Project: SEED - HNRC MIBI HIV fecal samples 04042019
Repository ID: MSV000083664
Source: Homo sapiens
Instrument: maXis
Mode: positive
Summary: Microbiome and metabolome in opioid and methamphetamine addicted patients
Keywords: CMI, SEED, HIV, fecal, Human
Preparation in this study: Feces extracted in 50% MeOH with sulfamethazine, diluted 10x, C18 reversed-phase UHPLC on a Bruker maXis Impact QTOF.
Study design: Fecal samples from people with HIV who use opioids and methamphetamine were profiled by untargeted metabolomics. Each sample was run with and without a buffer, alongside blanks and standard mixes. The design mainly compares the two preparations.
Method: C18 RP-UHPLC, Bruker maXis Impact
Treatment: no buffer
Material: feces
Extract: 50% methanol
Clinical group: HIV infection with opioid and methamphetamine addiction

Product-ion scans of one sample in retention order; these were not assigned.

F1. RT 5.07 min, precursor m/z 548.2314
156.007 (999);
422.233 (631);
392.192 (481);
241.095 (372);
69.032 (281);
113.056 (277);
423.238 (219);
255.145 (191);
393.190 (172);
421.227 (166);
89.056 (140);
420.219 (138);
120.077 (116);
157.010 (104);
202.154 (97);
133.080 (87);
377.236 (84);
200.138 (84)

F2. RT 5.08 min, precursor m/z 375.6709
140.049 (999);
98.003 (679);
171.091 (360);
127.047 (277);
116.013 (169);
252.170 (140);
131.083 (135);
91.052 (135);
117.067 (100);
141.052 (93);
361.185 (86);
145.094 (86);
143.080 (66);
125.068 (59);
153.062 (57);
159.019 (55);
303.111 (50);
157.098 (47)

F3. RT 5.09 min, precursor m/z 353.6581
140.049 (999);
98.003 (674);
171.091 (337);
127.047 (165);
252.170 (154);
138.033 (142);
131.083 (130);
91.051 (98);
141.053 (90);
120.077 (69);
117.067 (59);
144.074 (47);
129.067 (45);
142.047 (44);
99.008 (40);
172.096 (38);
70.992 (31);
351.245 (28)

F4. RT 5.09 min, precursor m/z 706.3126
171.091 (999);
536.225 (850);
492.236 (810);
475.209 (534);
140.050 (478);
133.082 (385);
493.238 (317);
98.003 (239);
537.225 (238);
421.217 (202);
476.211 (199);
177.109 (197);
252.169 (174);
89.058 (165);
144.073 (139);
172.095 (112);
169.077 (99);
349.172 (95)

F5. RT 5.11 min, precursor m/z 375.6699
140.049 (999);
98.003 (819);
171.091 (353);
127.046 (278);
116.013 (162);
252.169 (153);
91.052 (142);
131.082 (138);
143.080 (114);
117.066 (112);
141.052 (97);
138.033 (83);
145.092 (81);
361.184 (72);
153.062 (67);
125.067 (66);
157.097 (58);
159.018 (58)

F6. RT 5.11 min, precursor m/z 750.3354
580.249 (999);
536.259 (829);
519.233 (598);
581.250 (361);
537.262 (288);
465.240 (227);
520.238 (217);
98.003 (216);
171.091 (192);
422.235 (133);
582.249 (103);
252.168 (96);
538.263 (72);
361.187 (71);
349.169 (70);
242.090 (69);
140.048 (63);
332.138 (62)

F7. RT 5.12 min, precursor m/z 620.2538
539.997 (999);
477.982 (424);
558.007 (292);
393.963 (211);
475.986 (203);
415.964 (181);
455.979 (158);
413.968 (155);
228.026 (134);
464.213 (129);
331.948 (126);
541.001 (89);
351.954 (80);
457.973 (67);
113.056 (63);
290.922 (62);
333.944 (58);
287.940 (55)

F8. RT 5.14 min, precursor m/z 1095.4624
392.193 (999);
393.195 (420);
113.056 (398);
436.181 (169);
394.192 (119);
241.095 (107);
548.232 (84);
156.007 (67);
69.031 (57);
437.184 (42);
245.159 (40);
418.171 (38);
504.243 (28);
549.235 (27);
114.059 (25);
395.192 (17);
392.454 (17);
374.182 (16)

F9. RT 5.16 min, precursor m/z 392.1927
156.007 (999);
108.041 (213);
127.046 (161);
98.003 (145);
140.049 (96);
120.077 (89);
116.013 (82);
92.047 (80);
157.010 (79);
241.095 (74);
202.154 (63);
129.066 (59);
214.114 (53);
146.092 (48);
304.135 (46);
171.091 (43);
392.193 (43);
158.003 (42)

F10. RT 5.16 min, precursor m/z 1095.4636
392.193 (999);
113.056 (240);
393.196 (231);
436.182 (87);
394.193 (67);
241.095 (66);
548.233 (44);
156.007 (41);
69.032 (34);
245.159 (23);
437.185 (21);
418.172 (21);
114.060 (16);
504.245 (15);
549.235 (14)

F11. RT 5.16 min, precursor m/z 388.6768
98.003 (999);
127.047 (834);
140.049 (685);
116.013 (493);
214.114 (331);
361.184 (281);
171.091 (259);
197.087 (221);
304.135 (207);
131.082 (191);
91.052 (189);
260.101 (164);
117.067 (162);
303.110 (155);
100.073 (152);
159.018 (151);
99.013 (94);
157.097 (89)

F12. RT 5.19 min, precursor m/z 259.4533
140.049 (999);
116.013 (607);
98.003 (325);
91.051 (224);
159.018 (167);
127.047 (167);
171.091 (123);
129.066 (102);
117.066 (87);
141.053 (85);
100.073 (82);
99.013 (74);
131.082 (71);
70.993 (64);
142.045 (41);
128.056 (37);
157.097 (35);
117.016 (34)

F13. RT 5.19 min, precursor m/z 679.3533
448.252 (999);
509.268 (771);
465.278 (755);
449.255 (339);
510.270 (272);
466.281 (231);
361.185 (198);
214.114 (159);
197.087 (88);
127.047 (78);
362.188 (65);
100.073 (54);
447.267 (52);
491.257 (49);
252.169 (48);
131.082 (43);
171.091 (43);
511.273 (41)

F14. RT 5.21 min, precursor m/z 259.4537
140.049 (999);
116.013 (504);
98.003 (281);
159.019 (195);
91.052 (191);
127.047 (181);
171.091 (137);
129.067 (107);
117.067 (104);
131.081 (84);
141.053 (68);
100.073 (66);
99.012 (64);
70.993 (46);
157.097 (39);
252.171 (35);
128.055 (34);
142.046 (32)

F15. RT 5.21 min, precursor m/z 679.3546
448.252 (999);
465.279 (699);
509.268 (666);
449.256 (312);
510.272 (265);
361.185 (213);
466.281 (177);
214.113 (150);
197.088 (94);
127.047 (74);
133.082 (68);
362.187 (55);
171.092 (50);
491.254 (44);
511.274 (44);
447.266 (44);
252.170 (43);
100.073 (43)

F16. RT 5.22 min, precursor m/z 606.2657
98.003 (999);
606.264 (725);
545.249 (568);
156.007 (531);
448.252 (373);
241.095 (303);
361.184 (296);
214.112 (291);
491.257 (271);
446.237 (252);
127.046 (225);
562.284 (201);
332.138 (196);
449.257 (179);
546.251 (162);
392.195 (155);
197.084 (154);
463.262 (126)

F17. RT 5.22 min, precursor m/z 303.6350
116.013 (999);
127.046 (802);
98.003 (720);
159.018 (332);
91.051 (281);
129.067 (189);
99.014 (185);
131.083 (153);
100.073 (105);
180.099 (100);
128.059 (93);
84.043 (80);
197.090 (76);
117.065 (73);
117.016 (66);
118.007 (58);
88.073 (57);
130.066 (57)

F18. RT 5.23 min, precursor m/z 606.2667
98.003 (999);
448.252 (421);
606.267 (416);
89.057 (348);
133.082 (327);
177.108 (255);
545.246 (248);
546.254 (227);
214.113 (199);
124.079 (198);
562.279 (186);
146.090 (181);
156.008 (170);
73.026 (159);
361.186 (156);
491.261 (137);
467.086 (133);
144.075 (126)

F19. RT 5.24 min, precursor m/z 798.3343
798.334 (999);
628.249 (162);
629.251 (77);
442.151 (40);
796.319 (35);
630.249 (20);
584.255 (12);
443.151 (12);
361.160 (8);
754.341 (6);
683.325 (6)

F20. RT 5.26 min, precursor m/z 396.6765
98.003 (999);
140.049 (891);
127.046 (705);
171.091 (389);
260.102 (329);
393.154 (302);
303.113 (287);
378.215 (274);
159.018 (274);
252.170 (255);
116.014 (235);
131.082 (228);
91.053 (188);
117.067 (188);
141.053 (176);
100.076 (136);
157.098 (125);
131.037 (113)

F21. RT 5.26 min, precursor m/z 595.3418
180.098 (999);
303.165 (282);
181.100 (128);
470.258 (75);
304.168 (68);
305.179 (33);
345.174 (32);
124.073 (28);
471.261 (22);
182.103 (14);
126.088 (12);
595.344 (12);
346.179 (10)

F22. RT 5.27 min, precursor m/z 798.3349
798.333 (999);
628.248 (169);
629.253 (58);
796.317 (46);
442.147 (31);
630.248 (26);
443.155 (24);
254.136 (12);
98.007 (10);
711.290 (10);
287.127 (9);
165.083 (8);
570.216 (8);
584.247 (8);
155.070 (8);
515.165 (7);
491.245 (7);
541.183 (7)

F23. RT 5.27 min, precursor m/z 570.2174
570.216 (999);
180.098 (109);
414.176 (89);
181.100 (27);
415.176 (26);
440.155 (24);
371.154 (22);
133.084 (19);
268.113 (18);
98.004 (17);
113.057 (16);
567.351 (15);
533.273 (14);
568.335 (13);
89.056 (12);
448.246 (12);
468.238 (11);
328.107 (10)

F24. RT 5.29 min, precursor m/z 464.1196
360.037 (999);
446.109 (699);
378.048 (433);
464.119 (426);
362.035 (310);
448.107 (288);
361.040 (202);
380.045 (168);
447.112 (162);
342.027 (109);
379.052 (96);
363.036 (55);
449.114 (49);
202.044 (32);
343.028 (30);
143.002 (29);
344.024 (25);
381.049 (19)

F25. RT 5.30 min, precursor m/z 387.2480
98.003 (999);
127.046 (646);
116.013 (535);
140.049 (496);
171.091 (248);
214.113 (230);
197.089 (223);
131.083 (205);
304.138 (203);
361.186 (186);
117.067 (160);
99.014 (152);
157.096 (140);
100.073 (129);
159.017 (123);
303.110 (118);
143.082 (115);
362.185 (115)

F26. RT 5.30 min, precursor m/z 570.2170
570.216 (999);
414.176 (78);
180.097 (66);
468.241 (27);
440.159 (23);
448.251 (19);
465.278 (19);
181.102 (18);
202.081 (17);
328.113 (16);
415.179 (16);
98.003 (16);
438.778 (15);
344.176 (15);
441.169 (14);
142.025 (13);
255.132 (13);
567.302 (12)

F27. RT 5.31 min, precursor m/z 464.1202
360.038 (999);
446.110 (490);
378.048 (442);
464.120 (328);
362.035 (312);
361.041 (201);
448.108 (169);
380.046 (153);
447.113 (135);
342.029 (121);
379.051 (94);
202.047 (50);
381.050 (38);
461.281 (36);
363.039 (36);
449.107 (32);
143.003 (31);
344.026 (21)

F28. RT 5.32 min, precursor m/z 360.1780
140.050 (999);
171.092 (354);
127.047 (244);
131.082 (185);
117.066 (138);
98.002 (117);
141.052 (103);
91.050 (87);
143.081 (86);
70.995 (76);
138.036 (75);
142.045 (70);
157.097 (46);
129.066 (45);
197.086 (38);
101.069 (32);
132.088 (31);
215.122 (29)

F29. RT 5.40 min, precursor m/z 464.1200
360.037 (999);
446.109 (529);
378.047 (473);
362.035 (315);
464.120 (314);
448.106 (199);
361.041 (176);
447.113 (168);
380.045 (144);
379.052 (82);
214.044 (58);
202.046 (58);
363.039 (53);
158.996 (32);
449.110 (32);
381.049 (25)

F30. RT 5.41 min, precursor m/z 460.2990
360.038 (999);
446.109 (597);
378.046 (365);
361.042 (107);
447.114 (74);
457.327 (74);
214.045 (40);
379.051 (38);
458.334 (37);
109.097 (32);
202.046 (32);
445.251 (20);
344.041 (19);
425.262 (18);
133.099 (17);
147.113 (17);
157.098 (17);
145.100 (16)

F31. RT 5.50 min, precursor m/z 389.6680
98.003 (999);
140.049 (993);
197.070 (623);
171.091 (354);
252.111 (329);
198.080 (151);
252.169 (121);
141.052 (95);
127.046 (78);
131.082 (77);
341.158 (76);
91.052 (66);
99.999 (65);
99.006 (55);
117.066 (53);
253.114 (44);
199.067 (43);
142.047 (42)

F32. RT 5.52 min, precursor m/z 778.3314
369.153 (999);
171.091 (994);
252.112 (794);
341.158 (664);
197.070 (448);
140.049 (317);
370.156 (197);
342.161 (130);
564.256 (117);
253.115 (107);
608.245 (95);
606.268 (81);
172.095 (80);
371.152 (60);
198.074 (56);
493.238 (47);
565.258 (46);
98.003 (41)

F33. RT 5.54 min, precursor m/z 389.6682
140.049 (999);
98.003 (959);
197.070 (587);
171.091 (291);
252.110 (273);
252.170 (144);
131.082 (123);
198.079 (101);
127.046 (99);
141.052 (99);
117.067 (82);
341.159 (70);
91.052 (64);
253.116 (60);
188.098 (59);
99.005 (49);
70.993 (48);
157.095 (47)

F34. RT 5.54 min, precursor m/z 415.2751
357.272 (999);
415.275 (944);
261.181 (304);
147.114 (294);
381.308 (252);
175.145 (242);
135.113 (224);
121.099 (178);
358.281 (175);
107.084 (166);
161.128 (166);
133.097 (161);
149.128 (150);
95.082 (149);
211.144 (149);
201.159 (147);
321.252 (146);
159.112 (141)

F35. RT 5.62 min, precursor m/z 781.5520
373.268 (999);
355.257 (937);
309.252 (668);
391.277 (385);
374.271 (252);
356.260 (244);
337.247 (229);
310.256 (155);
392.281 (110);
338.249 (49);
375.273 (48);
145.098 (43);
215.174 (41);
327.262 (34);
245.148 (32);
357.265 (31);
319.234 (31);
311.260 (28)

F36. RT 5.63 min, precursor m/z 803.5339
413.260 (999);
414.263 (248);
411.243 (191);
412.248 (68);
415.267 (37);
431.273 (22);
171.090 (13)

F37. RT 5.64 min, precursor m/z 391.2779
325.247 (999);
147.113 (850);
145.098 (535);
353.241 (300);
199.144 (289);
213.159 (288);
307.236 (225);
326.250 (220);
335.231 (200);
371.251 (188);
161.128 (186);
159.113 (185);
309.252 (181);
211.144 (165);
197.128 (147);
133.098 (141);
157.098 (122);
105.067 (112)

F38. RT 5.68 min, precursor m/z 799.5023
411.244 (999);
412.247 (270);
413.258 (131);
437.188 (93);
438.190 (39);
155.067 (38);
414.252 (25);
180.101 (20);
371.254 (18);
489.260 (17);
171.136 (15);
349.127 (15);
301.147 (14);
426.247 (13)

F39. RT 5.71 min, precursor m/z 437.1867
437.187 (999);
435.242 (117);
199.146 (36);
419.225 (31);
145.096 (31);
417.227 (30);
337.241 (26);
215.174 (24);
147.114 (22);
381.311 (19);
304.116 (19);
93.067 (18);
338.247 (18);
163.109 (17);
255.204 (17);
297.128 (16);
156.005 (16);
143.075 (16)

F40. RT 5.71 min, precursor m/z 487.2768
162.109 (999);
428.203 (112);
163.113 (97);
427.190 (84);
429.206 (76);
484.317 (66);
344.188 (57);
445.195 (51);
326.174 (44);
485.272 (42);
185.132 (41);
103.035 (36);
485.314 (36);
280.164 (36);
463.208 (34);
443.191 (28);
153.088 (22);
219.092 (21)

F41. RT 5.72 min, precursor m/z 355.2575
140.049 (999);
98.003 (449);
171.091 (227);
197.070 (152);
252.168 (126);
141.052 (116);
355.257 (86);
117.067 (74);
91.052 (70);
131.081 (64);
142.047 (49);
120.078 (46);
70.993 (41);
99.998 (41);
253.171 (41);
143.081 (36);
159.113 (35);
285.218 (31)

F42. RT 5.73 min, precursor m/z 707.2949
171.091 (999);
140.049 (353);
197.070 (259);
298.116 (206);
270.122 (160);
172.094 (99);
493.221 (50);
410.183 (47);
173.090 (38);
476.196 (36);
98.003 (36);
141.052 (36);
299.124 (34);
268.089 (31);
252.170 (30);
349.165 (30);
240.112 (26);
198.072 (25)

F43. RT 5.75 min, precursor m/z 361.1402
140.049 (999);
98.003 (409);
171.091 (197);
252.170 (87);
197.070 (86);
141.052 (84);
131.082 (73);
117.067 (64);
91.052 (56);
188.049 (30);
142.046 (28);
129.068 (25);
70.993 (23);
332.143 (23);
99.998 (23);
250.154 (21);
172.093 (20);
157.097 (20)

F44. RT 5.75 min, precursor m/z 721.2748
171.091 (999);
140.049 (392);
312.095 (219);
197.070 (210);
410.183 (136);
240.112 (110);
172.094 (91);
507.201 (74);
349.168 (62);
284.102 (61);
490.173 (53);
141.052 (40);
252.171 (40);
268.089 (37);
98.003 (36);
313.099 (35);
411.186 (35);
173.089 (33)

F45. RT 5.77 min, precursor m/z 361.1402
140.049 (999);
98.003 (552);
171.092 (176);
138.034 (166);
131.083 (154);
141.053 (108);
117.067 (104);
91.052 (79);
197.069 (76);
252.170 (68);
359.209 (50);
70.993 (42);
120.078 (40);
99.998 (39);
129.064 (36);
160.107 (36);
99.004 (33);
143.082 (33)

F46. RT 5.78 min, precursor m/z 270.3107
270.311 (999);
186.217 (684);
187.221 (89);
158.185 (53);
102.125 (44);
85.100 (31)

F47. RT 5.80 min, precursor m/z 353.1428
140.049 (999);
98.003 (439);
171.092 (204);
227.076 (85);
141.053 (81);
117.067 (65);
142.044 (55);
224.126 (54);
184.071 (50);
131.082 (48);
91.050 (35);
146.092 (33);
158.095 (31);
116.013 (31);
250.156 (30);
99.006 (30);
197.074 (29);
129.065 (27)

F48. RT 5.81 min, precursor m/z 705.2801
171.091 (999);
140.049 (521);
197.071 (128);
172.094 (94);
359.168 (69);
473.194 (68);
517.186 (66);
98.002 (62);
141.053 (49);
456.173 (48);
402.175 (34);
227.079 (33);
518.192 (32);
173.089 (31);
268.097 (30);
687.270 (26);
688.277 (26);
116.013 (24)

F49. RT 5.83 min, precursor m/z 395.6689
140.049 (999);
98.004 (892);
197.071 (609);
160.969 (344);
171.090 (322);
252.112 (320);
183.074 (267);
153.064 (196);
228.095 (156);
141.053 (150);
117.066 (130);
99.005 (125);
131.082 (105);
155.066 (101);
129.067 (96);
70.994 (89);
169.095 (88);
198.073 (85)

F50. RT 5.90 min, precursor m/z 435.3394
431.241 (999);
357.273 (800);
413.231 (610);
395.219 (363);
432.245 (263);
358.276 (214);
414.232 (161);
396.224 (98);
147.113 (98);
135.113 (85);
247.163 (80);
161.129 (70);
215.175 (70);
275.194 (65);
195.135 (57);
163.145 (50);
433.245 (47);
249.178 (47)

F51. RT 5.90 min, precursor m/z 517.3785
431.239 (999);
517.379 (696);
449.251 (660);
432.242 (240);
413.229 (199);
450.254 (172);
515.290 (162);
467.259 (158);
515.362 (120);
395.218 (96);
124.037 (68);
281.168 (59);
357.272 (58);
433.250 (57);
416.281 (56);
261.141 (51);
415.274 (49);
135.114 (46)

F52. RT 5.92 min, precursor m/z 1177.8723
357.273 (999);
358.277 (262);
375.283 (161);
785.582 (108);
339.262 (62);
786.586 (57);
376.286 (41);
359.279 (34);
373.268 (33);
767.572 (22);
355.258 (20);
393.294 (17);
783.567 (16);
340.266 (15);
787.588 (14);
768.575 (11);
784.570 (10)

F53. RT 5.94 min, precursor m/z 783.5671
357.273 (999);
355.258 (478);
358.277 (248);
373.268 (233);
337.247 (165);
356.261 (135);
339.262 (87);
374.271 (65);
338.251 (45);
215.175 (37);
195.133 (36);
321.253 (29);
359.280 (28);
247.165 (28);
243.206 (27);
375.281 (26);
221.150 (26);
261.180 (23)

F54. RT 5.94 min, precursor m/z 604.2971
448.256 (999);
212.070 (769);
113.057 (482);
449.260 (330);
263.170 (315);
392.194 (292);
156.007 (245);
69.032 (238);
410.251 (165);
202.155 (135);
447.236 (116);
219.180 (106);
357.272 (96);
164.105 (95);
429.228 (95);
241.095 (95);
245.162 (89);
148.109 (82)

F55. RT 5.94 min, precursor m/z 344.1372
140.050 (999);
98.003 (287);
227.079 (102);
171.091 (98);
91.051 (86);
117.067 (79);
141.053 (79);
142.046 (56);
70.991 (49);
116.014 (49);
97.988 (39)

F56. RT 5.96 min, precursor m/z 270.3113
270.311 (999);
186.218 (327);
187.220 (44);
184.202 (35);
102.124 (26);
188.224 (11)

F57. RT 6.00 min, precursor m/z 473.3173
473.317 (999);
471.301 (208);
145.098 (9);
179.065 (8);
397.307 (7);
205.120 (7);
301.248 (7);
306.273 (7);
131.084 (6);
213.165 (6);
457.289 (6);
185.127 (6);
143.082 (6);
233.103 (6);
470.127 (6);
173.131 (6);
429.216 (6);
97.099 (6)

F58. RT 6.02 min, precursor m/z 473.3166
473.315 (999);
471.301 (260);
179.060 (29);
119.080 (25);
397.304 (14);
107.083 (13);
306.277 (13);
167.105 (13);
387.124 (12)

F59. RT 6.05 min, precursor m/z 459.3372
459.336 (999);
457.323 (835);
165.087 (220);
441.334 (65);
456.306 (57);
205.122 (49);
109.063 (46);
439.314 (45);
219.112 (44);
121.099 (43);
255.198 (40);
201.087 (39)

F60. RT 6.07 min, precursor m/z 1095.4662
392.194 (999);
113.057 (272);
393.197 (237);
436.182 (94);
241.096 (75);
394.194 (59);
156.008 (52);
69.032 (43);
548.232 (38);
245.160 (24);
418.172 (20);
437.187 (19);
504.246 (18);
549.239 (16);
395.193 (14);
114.060 (14);
164.104 (12);
202.156 (10)
